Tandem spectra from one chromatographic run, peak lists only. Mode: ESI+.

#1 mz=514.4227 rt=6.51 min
505.863 ... 100
506.865 ... 32
506.365 ... 30
512.417 ... 28
296.371 ... 27
415.260 ... 26
290.228 ... 25
395.736 ... 25
146.090 ... 24
233.105 ... 24
494.309 ... 24
478.980 ... 23
497.360 ... 23
508.339 ... 23
461.236 ... 22
484.360 ... 22
508.845 ... 22
509.728 ... 22
177.113 ... 21
221.132 ... 21
415.764 ... 21
449.142 ... 21

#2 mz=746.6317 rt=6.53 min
133.087 ... 100
744.557 ... 84
283.160 ... 72
605.247 ... 72
312.263 ... 67
560.539 ... 67
239.065 ... 65
532.590 ... 65
102.064 ... 63
190.116 ... 63
254.183 ... 63
95.083 ... 58
321.215 ... 58
323.203 ... 58
629.313 ... 58
729.532 ... 58
113.134 ... 56
205.123 ... 56
221.141 ... 56
177.108 ... 53
199.122 ... 53
225.159 ... 53

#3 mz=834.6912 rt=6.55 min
817.587 ... 100
133.087 ... 76
316.288 ... 31
315.294 ... 30
818.601 ... 30
177.107 ... 29
304.987 ... 27
117.095 ... 26
338.230 ... 26
510.864 ... 26
558.850 ... 26
406.740 ... 25
255.249 ... 24
537.774 ... 24
459.265 ... 23
529.355 ... 23
221.132 ... 22
309.273 ... 22
563.537 ... 22
754.249 ... 22
309.193 ... 21
365.131 ... 21

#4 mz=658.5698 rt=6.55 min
641.480 ... 100
642.488 ... 57
183.214 ... 35
177.110 ... 34
365.135 ... 32
219.123 ... 29
656.508 ... 27
213.128 ... 26
365.907 ... 25
243.157 ... 24
327.241 ... 23
223.091 ... 22
345.239 ... 22
586.406 ... 22
113.134 ... 21
133.086 ... 21
221.135 ... 21
340.116 ... 21
601.847 ... 21
626.378 ... 21
656.918 ... 21
149.092 ... 20

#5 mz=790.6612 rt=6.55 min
773.557 ... 100
775.555 ... 62
133.087 ... 59
591.355 ... 57
774.572 ... 49
243.150 ... 47
345.306 ... 40
183.219 ... 38
265.155 ... 38
581.865 ... 38
177.111 ... 37
87.044 ... 35
157.122 ... 35
604.313 ... 35
337.103 ... 34
227.250 ... 32
269.098 ... 32
513.997 ... 32
149.063 ... 31
165.981 ... 31
201.113 ... 31
366.154 ... 31

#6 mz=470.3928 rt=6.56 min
461.838 ... 100
464.310 ... 51
370.733 ... 45
462.335 ... 37
362.218 ... 28
453.330 ... 26
177.112 ... 23
373.213 ... 23
464.813 ... 23
462.839 ... 21
300.128 ... 19
124.082 ... 17
310.207 ... 17
323.732 ... 17
373.707 ... 17
381.205 ... 17
397.756 ... 17
371.233 ... 17
119.081 ... 16
233.065 ... 15
465.319 ... 15
468.335 ... 15

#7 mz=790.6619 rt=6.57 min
773.559 ... 100
774.572 ... 63
337.106 ... 59
133.086 ... 57
309.190 ... 46
177.111 ... 37
306.955 ... 36
532.282 ... 36
144.073 ... 32
547.068 ... 30
775.571 ... 30
115.056 ... 29
509.916 ... 29
516.759 ... 29
213.157 ... 28
449.783 ... 28
121.101 ... 27
212.125 ... 27
483.962 ... 27
157.119 ... 26
178.112 ... 26
340.824 ... 26

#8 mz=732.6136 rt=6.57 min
715.517 ... 100
716.521 ... 67
257.251 ... 55
221.144 ... 44
117.090 ... 40
729.527 ... 39
133.086 ... 36
177.109 ... 36
265.161 ... 32
309.192 ... 30
548.333 ... 30
347.215 ... 28
416.064 ... 28
320.948 ... 27
131.086 ... 26
730.527 ... 26
434.075 ... 25
237.144 ... 24
350.993 ... 24
118.094 ... 23
169.199 ... 23
447.383 ... 23

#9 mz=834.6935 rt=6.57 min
817.586 ... 100
241.216 ... 95
708.916 ... 89
819.586 ... 89
658.326 ... 70
619.298 ... 68
700.281 ... 68
157.117 ... 65
593.951 ... 65
657.316 ... 65
358.874 ... 62
526.810 ... 62
292.213 ... 59
490.902 ... 59
182.120 ... 57
263.162 ... 57
485.301 ... 57
687.507 ... 57
145.079 ... 54
177.118 ... 54
283.165 ... 54
316.921 ... 54

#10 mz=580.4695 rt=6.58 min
572.408 ... 100
571.898 ... 65
338.109 ... 48
221.138 ... 45
337.108 ... 39
473.305 ... 38
540.636 ... 37
574.886 ... 37
113.134 ... 36
190.123 ... 36
267.156 ... 35
124.079 ... 33
577.427 ... 33
117.089 ... 32
445.244 ... 32
168.112 ... 31
578.882 ... 31
578.364 ... 30
237.108 ... 29
267.056 ... 29
320.752 ... 29
552.602 ... 29

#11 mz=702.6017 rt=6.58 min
133.085 ... 100
365.138 ... 88
685.509 ... 88
177.110 ... 46
503.304 ... 40
271.260 ... 35
315.286 ... 31
221.134 ... 26
163.073 ... 25
353.227 ... 22
343.151 ... 22
363.261 ... 22
700.534 ... 21
605.429 ... 20
688.523 ... 20
309.188 ... 20
338.201 ... 19
201.133 ... 18
265.166 ... 18
686.511 ... 18
175.094 ... 17
219.108 ... 17

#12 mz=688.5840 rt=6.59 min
671.493 ... 100
672.498 ... 80
685.506 ... 74
133.082 ... 50
503.305 ... 47
177.111 ... 40
243.147 ... 36
257.249 ... 32
686.515 ... 32
267.178 ... 31
673.487 ... 28
175.136 ... 28
353.215 ... 27
512.285 ... 26
108.087 ... 25
281.251 ... 25
261.105 ... 24
270.757 ... 24
415.273 ... 24
509.297 ... 24
157.117 ... 23
287.161 ... 23

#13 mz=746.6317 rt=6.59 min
729.528 ... 100
730.540 ... 78
221.129 ... 46
175.097 ... 42
397.234 ... 42
315.286 ... 37
361.754 ... 34
641.487 ... 32
334.798 ... 31
547.328 ... 31
225.174 ... 29
451.771 ... 29
731.558 ... 29
369.659 ... 28
577.509 ... 28
228.240 ... 27
243.159 ... 27
284.277 ... 27
133.087 ... 26
183.103 ... 26
207.060 ... 26
261.127 ... 26

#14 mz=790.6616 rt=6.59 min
773.565 ... 100
133.085 ... 47
490.242 ... 35
269.078 ... 28
366.158 ... 28
591.365 ... 27
105.035 ... 26
469.566 ... 26
574.950 ... 26
707.889 ... 26
141.093 ... 25
235.110 ... 25
288.034 ... 25
434.851 ... 25
470.924 ... 25
614.083 ... 25
700.850 ... 25
153.068 ... 24
182.104 ... 24
331.654 ... 24
574.397 ... 24
724.726 ... 24

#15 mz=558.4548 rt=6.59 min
550.390 ... 100
549.885 ... 70
550.889 ... 60
177.111 ... 59
133.088 ... 54
124.082 ... 48
155.097 ... 38
556.385 ... 36
102.067 ... 30
498.478 ... 28
551.403 ... 27
515.472 ... 26
537.529 ... 25
243.153 ... 24
309.717 ... 24
385.222 ... 24
428.003 ... 24
556.840 ... 24
340.732 ... 23
450.783 ... 23
492.110 ... 23
538.838 ... 23

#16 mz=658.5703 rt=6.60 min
641.483 ... 100
642.486 ... 63
177.116 ... 41
133.086 ... 31
561.399 ... 28
315.284 ... 26
221.134 ... 23
459.281 ... 23
353.217 ... 21
562.399 ... 20
271.257 ... 19
365.134 ... 16
190.119 ... 15
265.162 ... 14
329.944 ... 14
275.182 ... 14
371.228 ... 14
298.164 ... 13
359.323 ... 13
448.034 ... 13
118.094 ... 12
168.106 ... 12

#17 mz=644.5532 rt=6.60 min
177.109 ... 100
642.490 ... 94
627.464 ... 79
628.464 ... 72
221.142 ... 65
538.318 ... 57
365.137 ... 50
301.262 ... 47
315.294 ... 44
134.089 ... 43
641.484 ... 43
309.191 ... 42
133.086 ... 38
283.162 ... 37
459.273 ... 37
350.204 ... 35
459.240 ... 35
629.473 ... 35
168.103 ... 33
294.195 ... 33
333.108 ... 33
252.161 ... 31

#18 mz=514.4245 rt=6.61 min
505.864 ... 100
508.338 ... 55
506.364 ... 53
133.085 ... 35
414.762 ... 22
415.258 ... 22
508.839 ... 20
506.864 ... 13
183.209 ... 13
406.247 ... 12
315.288 ... 11
495.384 ... 10
177.112 ... 10
399.272 ... 10
473.261 ... 9
431.218 ... 9
512.024 ... 9
305.153 ... 8
457.307 ... 8
155.097 ... 8
221.141 ... 8
505.990 ... 8

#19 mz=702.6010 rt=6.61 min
685.509 ... 100
365.134 ... 94
605.420 ... 70
265.162 ... 30
133.086 ... 29
606.432 ... 29
227.244 ... 28
210.114 ... 27
503.288 ... 27
146.092 ... 23
166.089 ... 22
621.377 ... 22
687.509 ... 21
406.014 ... 20
451.218 ... 20
686.522 ... 20
337.104 ... 20
340.259 ... 20
375.038 ... 19
292.220 ... 18
362.072 ... 18
469.174 ... 18

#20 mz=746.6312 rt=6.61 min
729.533 ... 100
133.086 ... 41
730.532 ... 38
649.452 ... 34
560.764 ... 30
373.895 ... 28
548.333 ... 28
177.116 ... 27
221.136 ... 26
588.787 ... 26
271.262 ... 25
483.582 ... 25
695.438 ... 25
205.143 ... 24
233.078 ... 23
285.183 ... 23
567.286 ... 23
648.805 ... 23
652.218 ... 23
680.176 ... 23
227.241 ... 22
238.930 ... 22

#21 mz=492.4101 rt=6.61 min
483.849 ... 100
484.353 ... 57
486.324 ... 52
486.828 ... 34
484.856 ... 26
133.085 ... 22
392.752 ... 20
393.247 ... 17
395.221 ... 15
113.129 ... 15
384.236 ... 14
177.111 ... 13
393.764 ... 13
396.226 ... 13
377.217 ... 11
221.137 ... 10
485.355 ... 10
199.125 ... 9
472.289 ... 9
475.334 ... 9
157.099 ... 8
452.837 ... 8

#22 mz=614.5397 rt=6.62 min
597.459 ... 100
598.462 ... 44
415.252 ... 32
177.111 ... 30
265.166 ... 30
337.106 ... 26
133.084 ... 19
221.138 ... 18
161.116 ... 12
509.390 ... 12
117.094 ... 12
113.132 ... 11
222.138 ... 10
309.190 ... 9
353.225 ... 9
115.114 ... 8
146.092 ... 8
272.264 ... 8
578.154 ... 8
590.071 ... 7
183.208 ... 7
229.801 ... 7

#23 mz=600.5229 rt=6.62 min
583.442 ... 100
584.445 ... 34
365.127 ... 23
261.114 ... 22
265.165 ... 20
146.092 ... 17
522.215 ... 17
415.252 ... 16
213.226 ... 16
254.144 ... 16
494.300 ... 16
510.482 ... 15
597.450 ... 15
168.106 ... 14
175.126 ... 14
201.119 ... 14
257.253 ... 14
272.264 ... 14
322.289 ... 14
331.173 ... 14
368.983 ... 14
523.279 ... 14

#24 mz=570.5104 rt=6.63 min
553.432 ... 100
554.433 ... 60
371.228 ... 51
177.108 ... 41
221.141 ... 36
133.085 ... 29
117.088 ... 19
365.138 ... 18
372.246 ... 17
271.261 ... 16
309.191 ... 14
232.134 ... 13
538.344 ... 13
555.439 ... 13
187.031 ... 12
447.382 ... 12
113.130 ... 11
249.139 ... 11
147.057 ... 11
205.142 ... 11
458.784 ... 11
568.442 ... 11

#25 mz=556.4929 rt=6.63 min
539.416 ... 100
371.223 ... 51
540.421 ... 29
257.248 ... 22
221.135 ... 22
301.269 ... 18
450.265 ... 18
133.086 ... 18
541.426 ... 17
199.116 ... 13
103.118 ... 12
113.136 ... 12
458.778 ... 12
550.886 ... 12
550.384 ... 12
118.977 ... 11
227.244 ... 11
495.393 ... 11
134.090 ... 11
283.168 ... 11
527.887 ... 11
175.092 ... 10

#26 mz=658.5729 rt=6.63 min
641.485 ... 100
459.279 ... 44
642.490 ... 38
265.162 ... 29
177.112 ... 26
315.289 ... 22
353.214 ... 21
219.132 ... 20
212.130 ... 18
283.178 ... 18
265.133 ... 17
413.420 ... 17
102.067 ... 16
131.070 ... 16
188.104 ... 16
342.205 ... 16
159.137 ... 16
300.186 ... 16
146.089 ... 15
223.177 ... 15
271.262 ... 15
287.177 ... 15

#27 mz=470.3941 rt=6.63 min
461.836 ... 100
464.314 ... 41
462.341 ... 39
464.818 ... 34
362.221 ... 22
133.087 ... 19
373.210 ... 19
462.836 ... 13
370.734 ... 12
373.714 ... 10
451.364 ... 10
371.241 ... 10
362.723 ... 9
124.080 ... 9
177.115 ... 9
333.187 ... 8
289.164 ... 8
465.328 ... 8
468.395 ... 8
276.157 ... 7
233.086 ... 7
199.133 ... 7

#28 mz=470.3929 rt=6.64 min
461.836 ... 100
462.339 ... 46
464.313 ... 32
468.389 ... 29
464.816 ... 24
451.362 ... 21
373.214 ... 21
370.735 ... 19
371.239 ... 12
453.321 ... 11
362.717 ... 11
463.344 ... 10
465.314 ... 9
452.364 ... 8
462.838 ... 7
271.260 ... 6
333.188 ... 6
362.221 ... 6
453.380 ... 5
441.748 ... 5
466.040 ... 5
143.068 ... 5

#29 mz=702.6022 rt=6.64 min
685.509 ... 100
365.132 ... 54
686.518 ... 37
503.306 ... 35
133.087 ... 31
205.140 ... 25
221.137 ... 25
183.208 ... 19
233.175 ... 18
345.864 ... 18
252.148 ... 17
585.039 ... 16
98.973 ... 16
315.290 ... 15
124.078 ... 15
397.239 ... 15
621.224 ... 15
177.110 ... 14
261.053 ... 14
351.243 ... 14
663.970 ... 14
146.089 ... 13

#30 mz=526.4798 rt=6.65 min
509.404 ... 100
327.202 ... 34
177.110 ... 30
510.407 ... 29
271.262 ... 17
133.085 ... 15
221.139 ... 14
315.286 ... 13
328.206 ... 13
494.314 ... 12
421.356 ... 12
428.760 ... 10
180.161 ... 10
166.091 ... 9
211.037 ... 9
149.048 ... 9
333.213 ... 9
465.385 ... 9
495.796 ... 9
188.101 ... 8
183.206 ... 8
101.083 ... 8

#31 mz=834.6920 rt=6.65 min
817.588 ... 100
635.384 ... 50
447.366 ... 48
315.288 ... 40
263.149 ... 38
818.597 ... 38
654.286 ... 36
175.105 ... 35
344.899 ... 34
737.505 ... 34
177.113 ... 31
307.677 ... 31
567.257 ... 31
661.932 ... 31
730.583 ... 31
89.063 ... 30
463.288 ... 30
646.265 ... 30
221.141 ... 29
441.272 ... 29
691.977 ... 29
742.315 ... 29

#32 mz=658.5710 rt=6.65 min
641.484 ... 100
642.489 ... 48
133.084 ... 37
459.278 ... 37
643.483 ... 22
221.136 ... 21
626.378 ... 20
146.092 ... 16
597.451 ... 15
271.264 ... 14
397.732 ... 14
143.087 ... 13
265.161 ... 13
329.197 ... 13
115.084 ... 13
370.248 ... 13
188.114 ... 12
327.196 ... 12
641.381 ... 12
125.132 ... 12
209.124 ... 12
213.148 ... 12

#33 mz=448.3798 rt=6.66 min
439.824 ... 100
442.304 ... 79
442.799 ... 32
340.208 ... 31
440.325 ... 28
133.086 ... 21
351.199 ... 20
348.723 ... 20
440.822 ... 19
265.169 ... 15
340.706 ... 15
431.302 ... 14
177.113 ... 14
183.213 ... 13
443.300 ... 13
351.696 ... 12
315.289 ... 10
428.273 ... 10
362.412 ... 10
406.275 ... 9
144.075 ... 8
221.144 ... 8

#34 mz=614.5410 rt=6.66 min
597.458 ... 100
598.457 ... 59
133.087 ... 30
177.112 ... 16
315.291 ... 16
265.162 ... 15
221.138 ... 14
337.106 ... 13
599.466 ... 13
371.225 ... 11
416.257 ... 11
337.210 ... 11
397.238 ... 11
88.881 ... 10
415.254 ... 10
600.457 ... 10
251.186 ... 10
595.440 ... 9
161.119 ... 9
180.102 ... 9
510.383 ... 8
527.303 ... 8

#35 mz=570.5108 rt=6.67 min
553.432 ... 100
554.438 ... 29
177.112 ... 23
133.088 ... 18
371.227 ... 16
221.138 ... 15
309.188 ... 13
491.396 ... 12
283.176 ... 11
337.098 ... 11
353.216 ... 11
265.165 ... 11
315.287 ... 10
472.794 ... 10
256.989 ... 9
319.020 ... 9
250.163 ... 8
327.202 ... 8
491.052 ... 8
124.075 ... 8
555.430 ... 8
338.870 ... 7

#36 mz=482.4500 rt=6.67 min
465.378 ... 100
177.111 ... 25
283.176 ... 16
466.385 ... 14
221.135 ... 12
271.266 ... 10
133.085 ... 9
265.163 ... 8
450.784 ... 8
288.189 ... 8
456.912 ... 8
362.727 ... 7
377.217 ... 7
289.091 ... 7
183.211 ... 7
190.119 ... 7
222.141 ... 7
251.041 ... 7
120.935 ... 6
289.903 ... 6
447.988 ... 6
127.148 ... 6

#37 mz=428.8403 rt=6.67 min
420.286 ... 100
329.186 ... 51
417.805 ... 33
418.310 ... 26
133.088 ... 25
340.205 ... 23
243.151 ... 18
318.199 ... 18
419.327 ... 17
426.827 ... 16
326.709 ... 14
420.789 ... 14
315.284 ... 13
163.097 ... 12
327.200 ... 12
426.320 ... 12
233.069 ... 11
421.289 ... 11
105.073 ... 10
113.132 ... 10
144.071 ... 10
199.129 ... 10

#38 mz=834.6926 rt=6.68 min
817.586 ... 100
265.169 ... 44
117.089 ... 42
133.084 ... 42
177.110 ... 40
645.967 ... 28
818.594 ... 28
252.164 ... 27
738.505 ... 25
751.535 ... 25
532.663 ... 24
613.349 ... 24
635.399 ... 24
128.955 ... 23
158.118 ... 23
175.134 ... 23
403.362 ... 23
452.016 ... 21
811.999 ... 21
819.831 ... 21
178.120 ... 20
223.099 ... 20

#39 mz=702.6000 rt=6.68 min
685.508 ... 100
365.134 ... 77
686.509 ... 71
177.111 ... 41
503.303 ... 41
183.210 ... 33
397.244 ... 27
243.156 ... 25
309.191 ... 22
315.289 ... 22
219.119 ... 21
686.392 ... 20
313.152 ... 18
302.692 ... 17
687.530 ... 17
221.138 ... 16
619.911 ... 16
297.179 ... 16
252.148 ... 15
105.035 ... 14
271.267 ... 14
337.232 ... 14

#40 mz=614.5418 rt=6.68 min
597.456 ... 100
415.256 ... 51
598.459 ... 45
221.140 ... 23
133.086 ... 22
177.114 ... 17
337.101 ... 16
271.270 ... 16
599.461 ... 15
276.162 ... 14
315.288 ... 14
377.932 ... 12
416.260 ... 12
485.135 ... 12
553.436 ... 12
168.104 ... 12
265.097 ... 12
403.458 ... 12
549.307 ... 12
102.067 ... 12
339.112 ... 12
124.080 ... 11

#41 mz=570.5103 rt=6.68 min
553.429 ... 100
371.226 ... 50
554.433 ... 38
265.162 ... 27
221.137 ... 25
555.427 ... 22
133.085 ... 20
177.110 ... 13
183.206 ... 12
283.174 ... 12
266.170 ... 11
327.259 ... 10
309.206 ... 10
527.998 ... 10
102.067 ... 9
239.139 ... 8
450.272 ... 8
483.774 ... 8
524.749 ... 8
188.104 ... 8
219.135 ... 8
223.156 ... 8

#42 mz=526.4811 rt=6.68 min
509.403 ... 100
133.083 ... 46
327.200 ... 45
510.412 ... 32
221.140 ... 24
177.109 ... 17
239.149 ... 10
328.204 ... 10
316.296 ... 10
248.126 ... 8
334.747 ... 7
511.417 ... 7
157.087 ... 7
144.080 ... 7
188.101 ... 7
222.137 ... 7
254.138 ... 7
453.704 ... 6
243.152 ... 6
421.354 ... 6
436.772 ... 6
155.099 ... 6

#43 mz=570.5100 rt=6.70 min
553.429 ... 100
371.226 ... 45
372.226 ... 42
554.438 ... 40
315.290 ... 27
177.109 ... 20
261.103 ... 15
447.748 ... 13
271.266 ... 12
555.441 ... 12
265.158 ... 11
539.375 ... 11
283.128 ... 11
311.198 ... 11
487.779 ... 11
309.176 ... 10
215.062 ... 10
310.200 ... 10
421.349 ... 10
557.999 ... 10
222.138 ... 9
243.153 ... 9

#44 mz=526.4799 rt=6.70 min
509.405 ... 100
327.200 ... 54
510.407 ... 40
177.113 ... 30
133.085 ... 19
271.261 ... 17
328.201 ... 16
141.164 ... 15
265.165 ... 14
511.414 ... 14
315.282 ... 13
239.160 ... 13
227.232 ... 12
428.256 ... 12
494.309 ... 11
523.061 ... 10
124.089 ... 9
509.346 ... 9
329.213 ... 8
183.211 ... 8
340.222 ... 8
439.261 ... 8

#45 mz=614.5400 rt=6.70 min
597.457 ... 100
598.460 ... 40
133.089 ... 32
177.113 ... 28
415.255 ... 25
417.271 ... 15
183.211 ... 15
337.103 ... 14
416.253 ... 14
599.470 ... 14
265.160 ... 13
398.243 ... 12
124.086 ... 11
327.205 ... 10
314.240 ... 10
365.150 ... 9
502.022 ... 9
594.407 ... 9
117.087 ... 8
175.096 ... 8
202.113 ... 8
219.117 ... 8

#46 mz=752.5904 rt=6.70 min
748.564 ... 100
749.576 ... 73
134.090 ... 63
750.562 ... 59
189.106 ... 52
243.153 ... 51
243.115 ... 48
255.935 ... 48
124.086 ... 46
368.734 ... 44
513.893 ... 43
411.134 ... 41
165.076 ... 40
190.116 ... 40
158.128 ... 38
102.067 ... 37
219.126 ... 37
751.023 ... 37
178.112 ... 35
375.173 ... 35
521.924 ... 35
732.545 ... 35

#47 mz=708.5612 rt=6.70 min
365.135 ... 100
705.544 ... 21
366.138 ... 18
704.541 ... 14
133.085 ... 11
504.301 ... 11
706.551 ... 9
687.513 ... 8
271.173 ... 7
314.681 ... 7
617.359 ... 7
232.898 ... 7
468.563 ... 7
210.010 ... 7
408.683 ... 7
585.097 ... 6
175.128 ... 6
214.887 ... 6
624.708 ... 6
700.797 ... 6
207.147 ... 6
375.724 ... 6

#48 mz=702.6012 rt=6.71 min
685.507 ... 100
686.512 ... 55
133.086 ... 34
315.287 ... 33
365.138 ... 29
177.113 ... 25
503.306 ... 19
271.259 ... 18
265.161 ... 16
221.137 ... 14
309.193 ... 12
353.218 ... 10
485.302 ... 10
397.242 ... 9
459.281 ... 9
117.090 ... 9
688.511 ... 9
368.815 ... 8
146.092 ... 8
149.150 ... 8
528.102 ... 8
175.139 ... 7

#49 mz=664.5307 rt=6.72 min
365.135 ... 100
325.200 ... 53
366.139 ... 22
360.311 ... 16
660.528 ... 16
144.078 ... 13
251.180 ... 13
168.109 ... 12
504.797 ... 12
277.817 ... 12
281.171 ... 11
443.266 ... 11
570.368 ... 11
179.002 ... 11
201.009 ... 11
285.012 ... 11
349.181 ... 11
534.804 ... 11
253.131 ... 10
256.942 ... 10
318.754 ... 10
98.973 ... 10

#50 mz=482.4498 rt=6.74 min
465.379 ... 100
283.176 ... 77
133.087 ... 34
183.207 ... 22
177.113 ... 17
284.176 ... 16
466.381 ... 15
381.197 ... 14
353.214 ... 13
359.314 ... 12
221.136 ... 10
359.183 ... 10
243.153 ... 10
450.287 ... 10
247.003 ... 9
223.058 ... 9
265.164 ... 9
343.137 ... 9
407.137 ... 9
111.120 ... 8
113.092 ... 8
144.075 ... 8

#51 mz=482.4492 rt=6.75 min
283.175 ... 100
465.379 ... 82
466.381 ... 32
133.085 ... 29
177.111 ... 15
450.285 ... 9
384.231 ... 9
141.114 ... 7
221.139 ... 7
467.382 ... 6
271.264 ... 6
265.163 ... 6
451.298 ... 5
236.230 ... 5
117.094 ... 5
144.077 ... 5
262.134 ... 5
315.285 ... 5
113.131 ... 4
247.078 ... 4
284.220 ... 4
450.791 ... 4

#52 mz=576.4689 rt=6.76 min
365.135 ... 100
337.105 ... 85
556.439 ... 25
250.270 ... 19
124.078 ... 18
215.030 ... 18
167.087 ... 17
293.196 ... 17
221.141 ... 17
338.107 ... 17
339.123 ... 16
431.775 ... 16
573.597 ... 16
315.196 ... 15
430.933 ... 15
510.239 ... 15
188.101 ... 14
291.211 ... 14
517.197 ... 14
557.112 ... 14
160.834 ... 14
513.190 ... 14

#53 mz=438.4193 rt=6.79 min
421.351 ... 100
239.148 ... 68
133.085 ... 24
406.258 ... 18
422.356 ... 16
177.113 ... 10
240.156 ... 9
423.367 ... 7
141.992 ... 7
204.073 ... 7
335.183 ... 6
113.134 ... 6
436.278 ... 5
144.073 ... 5
151.095 ... 5
221.139 ... 5
394.988 ... 5
183.211 ... 5
209.020 ... 5
219.117 ... 5
311.164 ... 5
415.235 ... 5

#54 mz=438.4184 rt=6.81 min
239.149 ... 100
421.351 ... 81
133.084 ... 32
422.356 ... 28
240.153 ... 26
177.113 ... 22
423.359 ... 13
315.295 ... 11
195.128 ... 10
227.233 ... 10
187.011 ... 8
361.682 ... 8
422.034 ... 7
152.962 ... 7
406.266 ... 7
271.261 ... 7
179.119 ... 6
221.135 ... 6
279.054 ... 6
378.326 ... 6
394.092 ... 6
314.060 ... 6

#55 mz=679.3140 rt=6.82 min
365.135 ... 100
337.105 ... 80
366.140 ... 37
221.151 ... 11
338.108 ... 10
216.163 ... 8
133.084 ... 7
155.092 ... 5
269.244 ... 5
677.109 ... 5
325.204 ... 5
163.076 ... 5
364.935 ... 5
365.929 ... 5
168.106 ... 4
243.779 ... 4
153.071 ... 4
312.189 ... 4
342.190 ... 4
457.175 ... 4
190.215 ... 4
309.895 ... 4

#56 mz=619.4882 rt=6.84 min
616.494 ... 100
363.219 ... 46
168.109 ... 38
117.055 ... 37
188.112 ... 37
163.117 ... 36
416.741 ... 36
115.084 ... 34
199.119 ... 34
213.790 ... 34
337.125 ... 34
146.094 ... 33
133.083 ... 30
177.114 ... 30
199.069 ... 30
359.730 ... 30
243.156 ... 29
366.141 ... 29
578.297 ... 29
589.038 ... 29
617.495 ... 29
155.097 ... 28

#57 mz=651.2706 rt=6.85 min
337.104 ... 100
338.111 ... 37
339.107 ... 11
244.161 ... 7
157.119 ... 6
199.124 ... 6
191.123 ... 5
289.172 ... 5
197.104 ... 5
213.131 ... 5
233.126 ... 5
309.161 ... 5
383.697 ... 5
102.069 ... 5
146.101 ... 5
179.004 ... 5
212.133 ... 5
245.119 ... 5
250.912 ... 5
267.889 ... 5
190.113 ... 4
243.153 ... 4

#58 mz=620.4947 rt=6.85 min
123.969 ... 100
232.125 ... 93
199.091 ... 90
146.094 ... 86
155.094 ... 86
168.106 ... 86
176.132 ... 86
280.784 ... 86
509.530 ... 86
144.073 ... 79
174.876 ... 79
481.267 ... 76
186.134 ... 72
243.143 ... 72
357.196 ... 72
365.140 ... 72
510.877 ... 72
319.024 ... 69
543.066 ... 69
608.357 ... 69
202.928 ... 65
337.108 ... 65

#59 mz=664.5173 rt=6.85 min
353.080 ... 100
365.131 ... 94
175.137 ... 91
538.350 ... 85
207.130 ... 82
168.104 ... 79
199.125 ... 76
221.146 ... 76
229.088 ... 76
337.166 ... 76
124.080 ... 73
177.110 ... 73
240.167 ... 73
271.212 ... 70
274.176 ... 70
389.032 ... 70
113.052 ... 67
117.088 ... 67
338.116 ... 67
570.890 ... 67
102.067 ... 64
557.910 ... 64

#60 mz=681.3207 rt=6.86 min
365.135 ... 100
337.105 ... 47
366.140 ... 28
338.107 ... 10
635.406 ... 4
339.109 ... 3
243.095 ... 3
353.217 ... 3
203.126 ... 3
89.061 ... 3
620.183 ... 2
313.089 ... 2
615.552 ... 2
144.078 ... 2
244.168 ... 2
285.845 ... 2
453.815 ... 2
392.219 ... 2
679.436 ... 2

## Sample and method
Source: Homo sapiens
MS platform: maXis
Sample: material: skin swab
Data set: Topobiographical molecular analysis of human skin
